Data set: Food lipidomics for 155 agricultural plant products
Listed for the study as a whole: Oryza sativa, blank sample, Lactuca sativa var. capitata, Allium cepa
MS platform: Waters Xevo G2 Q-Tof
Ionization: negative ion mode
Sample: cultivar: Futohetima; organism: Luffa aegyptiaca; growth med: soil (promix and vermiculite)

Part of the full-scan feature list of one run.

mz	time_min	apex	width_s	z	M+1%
777.3993	1.93	5.1e2	3	-	-
801.4690	1.93	3.6e2	3	-	-
724.4359	1.93	3.2e2	2	-	-
541.3481	1.93	3.1e2	2	-	-
1035.5302	1.93	2.9e2	2	-	-
1014.5636	1.93	2.4e2	2	-	-
696.4786	1.93	2.2e2	3	-	-
210.9496	1.93	2.0e2	2	-	-
180.8403	1.94	7.3e2	8	-	-
1013.5696	1.94	2.3e2	2	-	-
769.4459	1.94	7.1e2	1	-	-
453.2836	1.94	5.5e2	2	-	-
758.3942	1.94	2.7e2	2	-	-
787.4298	1.94	2.5e2	2	-	-
199.8067	1.95	5.2e2	2	-	-
693.4535	1.95	2.9e2	2	-	-
1046.5661	1.95	2.2e2	1	-	-
983.5629	1.95	6.8e2	4	-	-
540.3280	1.95	5.5e2	1	-	-
981.5487	1.95	4.8e2	1	-	-
835.4805	1.95	2.0e2	2	-	-
257.8230	1.96	5.8e2	5	-	-
121.0415	1.96	2.5e2	2	-	-
1000.5573	1.96	6.0e2	4	1	24
721.4181	1.96	7.2e2	3	-	-
723.4276	1.96	4.0e2	1	-	-
722.4332	1.96	2.7e2	3	-	-
146.9650	1.96	2.4e2	2	-	-
322.7134	1.97	3.7e2	1	-	-
801.4672	1.97	2.4e2	1	-	-
160.8417	1.97	3.6e2	4	-	-
540.3368	1.97	3.5e2	4	-	-
758.4012	1.97	2.3e2	1	-	-
263.8857	1.97	2.1e2	2	-	-
137.0116	1.98	4.6e2	2	-	-
881.3922	1.98	4.0e2	1	-	-
101.9314	1.98	2.1e2	3	-	-
721.4324	1.98	5.7e2	4	-	-
123.0576	1.98	3.3e2	2	-	-
199.8108	1.98	3.2e2	2	-	-
